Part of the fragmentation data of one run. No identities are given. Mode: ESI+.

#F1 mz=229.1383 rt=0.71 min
(111.0440 999)
(101.0593 997)
(129.0554 151)
(113.9637 79)
(114.9479 77)
(155.9748 77)
(146.9737 59)
(157.9666 54)
(100.9575 50)
(139.9573 49)
(111.9847 41)

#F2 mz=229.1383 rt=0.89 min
(111.0436 999)
(101.0596 979)
(114.9472 226)
(155.9731 220)
(157.9663 201)
(146.9742 109)
(129.0539 108)
(131.9510 73)
(101.9636 65)

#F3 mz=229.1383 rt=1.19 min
(111.0442 999)
(101.0597 886)
(129.0545 206)
(101.9660 47)

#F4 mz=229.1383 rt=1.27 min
(111.0441 999)
(101.0593 849)
(129.0546 239)

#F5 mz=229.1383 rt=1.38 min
(111.0441 999)
(101.0592 963)
(129.0537 119)

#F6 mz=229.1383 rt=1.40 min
(111.0441 999)
(101.0598 853)
(129.0543 228)
(139.9562 49)

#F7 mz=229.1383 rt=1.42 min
(111.0440 999)
(101.0594 957)
(129.0548 175)

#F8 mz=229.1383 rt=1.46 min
(101.0595 999)
(111.0438 785)
(129.0552 126)

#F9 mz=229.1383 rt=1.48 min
(101.0594 999)
(111.0439 811)
(129.0542 161)
(115.0363 47)

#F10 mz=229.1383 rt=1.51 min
(111.0437 999)
(101.0596 999)
(129.0553 157)
(115.0362 50)

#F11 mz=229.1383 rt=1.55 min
(111.0439 999)
(101.0596 897)
(129.0543 106)
(115.0370 86)

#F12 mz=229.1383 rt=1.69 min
(111.0440 999)
(101.0594 990)
(129.0538 178)
(115.0381 42)

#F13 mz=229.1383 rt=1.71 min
(101.0597 999)
(111.0441 989)
(129.0551 164)
(141.0881 43)

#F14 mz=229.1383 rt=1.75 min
(111.0438 999)
(101.0594 886)
(129.0538 178)

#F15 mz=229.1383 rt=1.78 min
(101.0598 999)
(111.0439 956)
(129.0548 189)

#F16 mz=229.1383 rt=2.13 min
(111.0442 999)
(101.0597 802)
(129.0554 143)
(141.0909 48)

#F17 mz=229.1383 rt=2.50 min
(111.0440 999)
(101.0596 824)
(129.0556 190)

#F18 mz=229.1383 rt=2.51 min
(111.0437 999)
(101.0596 829)
(129.0547 189)

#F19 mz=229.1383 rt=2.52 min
(111.0435 999)
(101.0597 855)
(129.0546 177)

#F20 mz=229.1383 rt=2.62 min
(111.0442 999)
(101.0595 901)
(129.0544 214)
(101.0975 44)

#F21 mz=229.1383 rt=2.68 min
(111.0439 999)
(101.0594 912)
(129.0548 222)
(123.0814 54)

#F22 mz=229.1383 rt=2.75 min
(101.0596 999)
(111.0440 852)
(129.0550 135)

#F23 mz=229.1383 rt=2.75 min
(111.0439 999)
(101.0597 977)
(129.0542 205)

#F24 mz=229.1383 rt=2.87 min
(101.0595 999)
(111.0438 804)
(129.0553 181)
(147.1162 51)

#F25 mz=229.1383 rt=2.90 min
(111.0440 999)
(101.0600 884)
(129.0547 174)

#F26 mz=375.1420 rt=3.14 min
(375.1432 999)
(357.1530 442)
(245.1005 299)
(229.1054 109)

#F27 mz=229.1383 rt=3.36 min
(101.0594 999)
(111.0437 940)
(129.0539 153)

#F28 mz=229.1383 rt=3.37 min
(111.0440 999)
(101.0598 745)
(129.0552 139)

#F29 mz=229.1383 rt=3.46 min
(111.0439 999)
(101.0595 954)
(129.0549 101)
(141.0926 45)

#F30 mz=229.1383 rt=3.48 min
(111.0438 999)
(101.0599 925)
(129.0545 144)

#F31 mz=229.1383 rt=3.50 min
(111.0440 999)
(101.0592 839)
(129.0542 107)
(147.1162 43)

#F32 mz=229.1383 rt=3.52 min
(101.0597 999)
(111.0439 921)
(129.0550 262)

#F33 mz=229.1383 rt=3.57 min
(111.0438 999)
(101.0594 877)
(129.0550 166)
(119.0852 49)

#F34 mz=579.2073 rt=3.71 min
(451.1391 999)
(469.1486 482)
(423.1429 452)
(387.1114 323)
(427.1391 295)
(409.1280 274)
(377.1025 271)
(441.1559 260)
(433.1267 185)
(365.1010 175)
(543.1883 172)
(347.0914 163)
(351.0831 145)
(385.1274 140)
(305.0817 140)
(283.0595 138)
(561.1972 118)
(389.1031 114)
(425.1233 110)
(525.1715 109)
(367.1188 106)
(395.1123 91)

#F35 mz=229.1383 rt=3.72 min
(101.0594 999)
(111.0436 962)
(129.0553 107)
(123.0811 57)

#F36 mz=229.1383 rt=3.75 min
(111.0438 999)
(101.0592 822)
(129.0536 144)
(146.9741 46)

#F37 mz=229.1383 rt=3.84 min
(111.0438 999)
(101.0598 864)
(129.0550 159)
(123.0818 49)

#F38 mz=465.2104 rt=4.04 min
(465.2107 999)
(419.2051 200)
(438.1989 119)
(437.2163 35)

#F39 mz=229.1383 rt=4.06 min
(111.0440 999)
(101.0595 890)
(129.0541 194)
(101.9642 43)

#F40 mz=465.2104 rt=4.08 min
(465.2115 999)
(419.2041 195)
(438.2003 102)
(437.2162 40)

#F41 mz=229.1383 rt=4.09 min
(111.0443 999)
(101.0596 960)
(129.0546 147)
(141.0885 55)

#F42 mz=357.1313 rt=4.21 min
(357.1315 999)
(243.1184 106)
(321.0730 43)
(129.0536 41)

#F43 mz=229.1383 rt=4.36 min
(111.0440 999)
(101.0595 764)
(129.0539 139)
(229.1401 71)
(146.9747 48)

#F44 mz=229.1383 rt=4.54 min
(101.0594 999)
(111.0439 974)
(129.0536 166)
(229.1416 53)

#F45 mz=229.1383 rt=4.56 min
(101.0596 999)
(111.0437 647)
(129.0547 176)
(123.0819 51)

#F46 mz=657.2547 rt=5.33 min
(657.2541 999)
(543.1869 141)
(525.1747 53)
(439.1371 20)

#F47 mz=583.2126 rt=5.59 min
(453.1544 999)
(435.1437 789)
(583.2149 683)
(565.2053 387)
(417.1327 294)
(471.1642 181)
(469.1513 171)
(547.1966 145)
(349.1059 110)
(391.1179 90)
(331.0958 76)
(399.1234 65)
(379.1152 57)
(361.1074 56)
(373.1080 53)
(335.0910 52)
(537.2036 52)
(371.1158 51)
(451.1371 49)
(419.1464 46)
(367.1169 42)

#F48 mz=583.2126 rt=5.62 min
(435.1435 999)
(453.1539 943)
(583.2146 904)
(565.2056 534)
(417.1310 253)
(471.1597 239)
(469.1480 183)
(547.1946 155)
(451.1378 119)
(361.1065 107)
(331.0956 101)
(391.1132 96)
(537.2065 95)
(399.1209 84)
(349.1070 77)
(379.1198 62)
(541.2105 54)
(373.1061 49)
(407.1114 47)
(401.1384 46)
(305.0785 44)
(433.1360 42)

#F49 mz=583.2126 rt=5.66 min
(583.2178 999)
(469.1500 496)
(451.1390 386)
(565.2035 157)
(537.2109 87)
(523.1960 81)
(423.1446 64)
(433.1276 61)
(115.0753 58)
(365.1024 44)
(435.1444 43)
(453.1556 38)
(541.2091 36)
(339.0859 35)
(415.1135 25)
(321.0739 25)
(347.0918 25)
(389.1019 20)

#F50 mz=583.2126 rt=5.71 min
(583.2173 999)
(469.1491 498)
(451.1386 401)
(565.2062 155)
(537.2111 89)
(423.1439 75)
(523.1957 74)
(433.1265 69)
(115.0754 59)
(541.2095 39)
(365.1031 36)
(389.1016 34)
(339.0856 31)
(405.1344 26)
(415.1172 21)
(321.0758 20)

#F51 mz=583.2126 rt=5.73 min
(583.2172 999)
(469.1495 455)
(451.1386 368)
(565.2079 184)
(537.2104 96)
(523.1938 84)
(423.1428 73)
(115.0758 56)
(433.1315 52)
(339.0844 38)
(407.1112 34)
(365.1012 33)
(541.2042 32)
(435.1439 32)
(405.1360 32)
(319.0907 21)
(453.1550 20)
(321.0745 19)
(389.1017 19)
(547.1876 18)

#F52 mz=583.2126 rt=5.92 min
(565.1972 999)
(547.1874 598)
(583.2140 563)
(469.1491 186)
(451.1376 127)
(111.0445 84)
(437.1491 76)
(521.1751 64)
(375.1158 59)
(483.1586 54)
(393.1212 51)
(503.1595 51)
(419.1396 46)
(529.1828 45)
(351.1166 41)
(423.1437 41)
(485.1497 41)
(435.1345 40)

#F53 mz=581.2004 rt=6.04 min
(563.1908 999)
(581.1966 702)
(545.1806 609)
(535.1895 120)
(435.1456 94)
(111.0436 81)
(391.1132 78)
(417.1333 78)
(373.1060 67)
(521.1768 58)
(501.1568 58)
(433.1262 52)
(483.1454 49)
(451.1383 46)
(349.1068 44)
(519.1637 42)

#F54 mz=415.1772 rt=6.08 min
(339.1236 999)
(397.1645 530)
(255.0650 304)
(379.1526 292)
(313.1090 291)
(337.1437 256)
(253.0856 207)
(361.1432 126)
(321.1155 125)
(279.1022 117)
(313.1443 114)
(295.0983 110)
(319.1333 83)
(339.1033 44)

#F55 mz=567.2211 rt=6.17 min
(567.2226 999)
(453.1548 668)
(435.1442 210)
(115.0757 64)
(305.0807 64)
(417.1335 56)
(373.1073 49)
(549.2151 36)
(349.1066 29)

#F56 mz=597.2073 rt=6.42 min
(579.1868 999)
(561.1761 893)
(111.0439 513)
(533.1793 480)
(537.1728 215)
(433.1289 206)
(451.1368 201)
(407.1119 197)
(551.1919 178)
(415.1200 177)
(389.1046 152)
(405.1361 141)
(347.0922 132)
(359.0917 132)
(517.1550 131)
(365.1018 112)
(468.1448 108)
(391.1198 104)
(425.1227 104)
(405.0959 99)
(343.1011 86)
(387.0869 79)

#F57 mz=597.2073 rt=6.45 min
(483.1659 999)
(597.1986 835)
(579.1854 559)
(561.1765 495)
(551.1932 241)
(533.1822 236)
(465.1556 225)
(537.1750 168)
(433.1268 160)
(579.2279 151)
(407.1147 120)
(451.1379 115)
(405.1318 113)
(111.0430 106)
(365.1010 97)
(391.1178 93)
(389.1014 85)
(415.1186 83)
(469.1523 80)
(367.1186 79)
(425.1234 76)
(535.1619 76)

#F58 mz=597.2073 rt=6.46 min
(483.1647 999)
(597.1984 778)
(579.1865 460)
(561.1761 422)
(533.1810 299)
(579.2243 228)
(551.1906 209)
(465.1548 190)
(111.0440 145)
(433.1287 129)
(451.1383 118)
(405.1335 109)
(407.1116 106)
(389.1010 97)
(537.1755 96)
(425.1262 81)
(377.1043 77)
(365.1036 77)
(391.1177 69)
(469.1491 69)
(535.1626 62)
(415.1159 57)

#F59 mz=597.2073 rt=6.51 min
(483.1649 999)
(579.1864 543)
(561.1759 397)
(465.1541 167)
(579.2204 156)
(533.1809 147)
(551.1892 145)
(537.1752 119)
(433.1265 90)
(365.1022 87)
(415.1194 75)
(111.0448 73)
(389.1022 73)
(451.1367 62)
(115.0757 61)
(141.0541 56)
(519.1713 56)
(407.1135 55)
(347.0876 44)
(421.1277 44)
(391.1161 42)
(371.0916 42)

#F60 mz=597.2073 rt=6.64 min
(597.1984 999)
(579.1854 562)
(561.1746 337)
(537.1746 166)
(533.1799 154)
(451.1409 151)
(551.1917 126)
(469.1487 114)
(111.0438 100)
(365.1024 96)
(433.1275 96)
(389.1027 79)
(407.1141 78)
(423.1064 75)
(415.1173 48)

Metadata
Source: Streptomyces sp. MBT84
Mass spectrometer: Shimadzu 9030 QTOF mass spectrometer
Preparation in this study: Agar extracted with ethyl acetate, dissolved in MeOH; Shimadzu Nexera UPLC with HSS C18 column, 0.1% formic acid water/acetonitrile gradient, Shimadzu 9030 QTOF, ESI positive, data-dependent MS/MS.
Sample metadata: material: agar culture extract; treatment: catechol; time: 5 days; medium: minimal medium agar with 1% glycerol, 0.5% mannitol, 25 mM TES; dose: 100 µM
Title: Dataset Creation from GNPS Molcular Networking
